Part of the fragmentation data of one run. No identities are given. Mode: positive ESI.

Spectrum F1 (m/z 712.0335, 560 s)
143.110|0.08
250.908|0.07
337.089|0.11
353.230|0.07
365.137|0.48
366.139|0.53
367.138|0.12
576.494|0.07
669.467|1.00
669.973|0.61
670.107|0.07
670.471|0.32
670.967|0.09
686.421|0.11
686.931|0.09
687.420|0.07
708.581|0.08
709.476|0.12

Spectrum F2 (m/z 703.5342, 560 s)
309.280|0.06
360.184|0.03
363.220|0.03
365.137|1.00
366.140|0.12
551.051|0.03
669.464|0.33
669.969|0.33
670.466|0.19
670.975|0.06
671.467|0.06
684.959|0.04
699.957|0.04
700.531|0.04
701.008|0.05
701.216|0.05
703.542|0.05

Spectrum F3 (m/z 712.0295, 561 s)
129.985|0.09
154.058|0.07
318.290|0.08
360.936|0.08
365.137|0.40
366.141|0.74
367.143|0.17
388.973|0.08
425.761|0.09
656.910|0.07
669.465|1.00
669.969|0.68
670.467|0.30
670.972|0.16
677.453|0.11
687.934|0.10
696.109|0.09
709.571|0.07

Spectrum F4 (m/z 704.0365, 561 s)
309.281|0.06
343.153|0.03
365.137|1.00
365.198|0.03
366.142|0.15
655.993|0.04
669.470|0.36
669.968|0.36
670.474|0.12
670.976|0.03
700.870|0.03
701.613|0.03
702.170|0.05
702.525|0.04

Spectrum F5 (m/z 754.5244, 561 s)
156.130|0.08
255.239|0.09
259.176|0.08
501.287|0.08
541.419|0.10
589.471|0.10
615.499|0.10
669.466|1.00
669.971|0.96
670.470|0.32
670.974|0.17
712.471|0.11
720.464|0.11
750.519|0.15
751.214|0.10
751.567|0.13
752.190|0.09
752.586|0.15

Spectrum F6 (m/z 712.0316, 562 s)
115.077|0.09
117.091|0.10
199.092|0.09
338.116|0.10
357.773|0.09
365.133|0.58
366.136|0.38
367.145|0.49
423.417|0.09
527.373|0.09
541.326|0.09
669.465|1.00
669.967|0.64
670.465|0.28
670.969|0.17
671.459|0.16
677.949|0.12
686.437|0.24

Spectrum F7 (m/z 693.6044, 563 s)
115.105|0.34
117.092|0.42
173.152|0.62
175.134|0.32
216.916|0.25
232.208|0.24
233.171|0.24
255.229|1.00
256.230|0.35
269.709|0.25
302.712|0.27
337.110|0.28
601.423|0.27
656.000|0.26
669.472|0.28
685.515|0.29
690.513|0.32
690.588|0.26

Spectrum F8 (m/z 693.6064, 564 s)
115.112|0.70
117.091|1.00
173.152|0.87
174.155|0.41
175.133|0.67
233.181|0.42
255.231|0.65
269.714|0.52
312.299|0.40
337.102|0.44
427.309|0.40
545.353|0.41
656.509|0.53
685.017|0.50
685.520|0.82
690.522|0.47
691.030|0.51
691.523|0.47

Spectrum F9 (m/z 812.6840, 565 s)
115.111|0.12
117.091|0.07
173.153|0.15
185.135|0.03
231.196|0.05
232.197|0.04
233.176|0.04
283.261|0.03
284.268|0.03
289.233|0.04
365.134|0.06
427.302|0.04
801.103|0.03
809.613|0.79
810.115|1.00
810.261|0.03
810.617|0.45
811.117|0.31

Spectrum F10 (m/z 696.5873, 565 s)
115.071|0.04
115.111|0.11
117.093|0.05
173.154|0.16
231.194|0.07
269.720|0.05
621.414|0.05
669.464|0.06
669.978|0.08
685.016|0.09
685.522|0.06
686.525|0.06
687.500|0.04
693.531|1.00
694.031|0.82
694.533|0.47
694.751|0.04
695.035|0.19

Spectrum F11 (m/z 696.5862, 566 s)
115.112|0.08
117.090|0.04
173.153|0.11
231.193|0.06
269.721|0.03
289.235|0.04
298.735|0.03
327.759|0.04
685.016|0.11
685.518|0.09
686.015|0.07
693.533|0.81
694.035|1.00
694.534|0.58
695.035|0.29

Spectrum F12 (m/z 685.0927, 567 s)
115.113|0.36
117.088|0.29
173.153|1.00
175.130|0.31
231.194|0.44
233.173|0.43
269.719|0.33
289.239|0.29
327.759|0.26
328.264|0.19
330.739|0.19
365.134|0.24
366.136|0.28
414.817|0.20
682.838|0.18
683.009|0.23
683.516|0.25
683.558|0.22

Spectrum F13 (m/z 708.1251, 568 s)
255.231|0.04
283.263|0.08
365.136|1.00
366.139|0.29
367.145|0.03
704.493|0.04
704.995|0.04
706.470|0.09
706.615|0.07

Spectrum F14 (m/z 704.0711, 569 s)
117.089|0.04
173.152|0.05
283.260|0.09
365.134|1.00
366.136|0.14
699.994|0.09
700.488|0.05
701.000|0.03
702.181|0.04

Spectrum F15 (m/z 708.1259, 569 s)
115.109|0.03
255.230|0.04
283.262|0.07
365.135|1.00
366.138|0.22
367.138|0.04
704.492|0.06
704.995|0.09
705.497|0.07
706.472|0.12
706.614|0.07

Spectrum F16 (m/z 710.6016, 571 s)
117.090|0.06
173.152|0.07
283.262|0.11
284.266|0.06
365.135|1.00
366.137|0.62
367.141|0.07
685.012|0.06
706.485|0.05
706.620|0.05
706.975|0.12
707.479|0.14
707.545|0.71
707.623|0.14
707.972|0.12
708.048|0.67
708.550|0.34
709.046|0.10

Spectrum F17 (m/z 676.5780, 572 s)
115.111|0.07
117.091|0.03
173.153|0.19
175.134|0.07
231.196|0.10
232.195|0.04
233.173|0.04
291.214|0.05
337.104|0.71
338.112|0.04
365.135|1.00
366.140|0.19

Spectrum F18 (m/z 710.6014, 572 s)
115.111|0.08
173.154|0.06
227.198|0.05
243.099|0.04
350.262|0.05
365.136|1.00
366.138|0.52
367.143|0.13
699.538|0.10
706.467|0.07
706.972|0.14
707.475|0.14
707.546|0.89
707.979|0.14
708.046|0.70
708.547|0.43
708.991|0.07
709.049|0.14

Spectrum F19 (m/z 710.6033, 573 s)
115.111|0.05
173.153|0.09
227.203|0.05
231.199|0.05
233.177|0.05
365.136|1.00
366.138|0.60
367.142|0.06
685.021|0.10
706.476|0.05
706.974|0.24
707.472|0.17
707.545|0.94
707.982|0.12
708.050|0.75
708.479|0.06
708.551|0.39
709.050|0.24

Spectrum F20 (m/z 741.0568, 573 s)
107.961|0.08
115.112|0.09
117.089|0.08
255.234|0.15
363.046|0.10
367.138|0.11
687.428|0.09
698.486|0.71
698.992|1.00
699.486|0.46
700.002|0.20
700.191|0.09
700.322|0.09
706.470|0.08
706.958|0.13
723.535|0.08
738.520|0.09
739.548|0.10

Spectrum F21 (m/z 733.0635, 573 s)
295.263|0.07
309.276|0.12
337.108|0.09
685.540|0.15
698.035|0.07
698.335|0.09
698.386|0.09
698.488|1.00
698.986|0.93
699.489|0.31
699.989|0.10
715.445|0.11
728.882|0.07
729.572|0.11
730.530|0.19
730.905|0.08
731.058|0.07
731.537|0.17

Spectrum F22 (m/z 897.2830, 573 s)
115.113|0.38
173.152|0.62
175.132|0.43
185.145|0.54
253.194|0.46
283.268|0.56
291.216|0.38
333.170|0.37
416.358|0.40
429.281|0.37
445.328|0.48
553.415|0.44
645.472|0.38
698.485|0.83
698.988|1.00
778.935|0.38
818.221|0.37
894.706|0.49

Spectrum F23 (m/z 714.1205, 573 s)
115.112|0.13
118.089|0.10
173.153|0.17
269.713|0.11
281.252|0.10
394.810|0.10
402.886|0.10
685.019|0.37
685.522|0.35
687.995|0.15
688.534|0.12
695.500|0.11
710.023|0.41
710.526|1.00
711.025|0.71
711.536|0.40
712.033|0.17
712.594|0.26

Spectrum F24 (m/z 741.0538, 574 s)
133.098|0.08
173.178|0.09
186.119|0.10
189.014|0.08
426.224|0.09
447.318|0.08
615.487|0.09
698.482|1.00
698.987|0.71
699.482|0.24
699.990|0.18
700.058|0.08
706.477|0.15
715.468|0.08
716.949|0.11
737.630|0.11
738.621|0.20
739.456|0.11

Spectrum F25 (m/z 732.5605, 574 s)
150.078|0.06
255.232|0.20
270.215|0.06
309.276|0.08
309.313|0.06
336.713|0.07
337.102|0.14
399.298|0.06
420.860|0.06
681.876|0.07
698.486|0.98
698.884|0.06
698.987|1.00
699.489|0.39
699.988|0.13
700.492|0.09
729.497|0.10
730.491|0.07

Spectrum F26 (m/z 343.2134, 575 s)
99.047|0.04
105.032|0.40
106.040|0.10
107.971|0.05
123.077|0.04
143.105|0.04
163.074|1.00
164.075|0.07
175.952|0.04
207.144|0.05
235.870|0.04
277.914|0.04
309.164|0.05
313.745|0.06
320.909|0.05
341.186|0.04
341.252|0.05

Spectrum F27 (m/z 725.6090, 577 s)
157.853|0.11
243.159|0.12
283.258|0.20
337.102|0.34
350.824|0.13
381.106|0.18
383.125|0.16
685.425|0.12
698.492|0.26
698.983|0.18
699.484|0.12
721.629|0.19
722.203|0.12
722.332|0.18
722.551|0.94
723.054|1.00
723.553|0.57
724.047|0.31

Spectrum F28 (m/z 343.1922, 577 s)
105.033|0.27
106.036|0.09
107.968|0.04
131.087|0.06
135.043|0.04
162.825|0.07
163.074|1.00
164.076|0.16
257.935|0.05
261.108|0.08
297.987|0.04
303.064|0.04
309.199|0.08
327.186|0.04
341.186|0.05
341.215|0.08
341.257|0.03

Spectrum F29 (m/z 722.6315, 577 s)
117.092|0.40
173.151|0.30
231.200|0.27
283.263|1.00
381.108|0.36
385.252|0.26
467.368|0.22
589.465|0.32
642.324|0.22
714.032|0.27
714.533|0.31
715.047|0.31
715.507|0.24
719.553|0.25
719.890|0.25
719.985|0.41
720.203|0.23
720.634|0.70

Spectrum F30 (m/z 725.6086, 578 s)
115.109|0.19
117.090|0.09
173.152|0.09
231.191|0.06
269.722|0.07
337.100|0.07
365.117|0.06
587.461|0.07
588.482|0.07
698.501|0.08
714.042|0.07
714.534|0.08
718.509|0.07
722.325|0.10
722.552|1.00
723.054|0.65
723.556|0.53
724.053|0.25

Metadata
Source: Homo sapiens
Instrument: maXis
Sample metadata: material: skin swab
Dataset: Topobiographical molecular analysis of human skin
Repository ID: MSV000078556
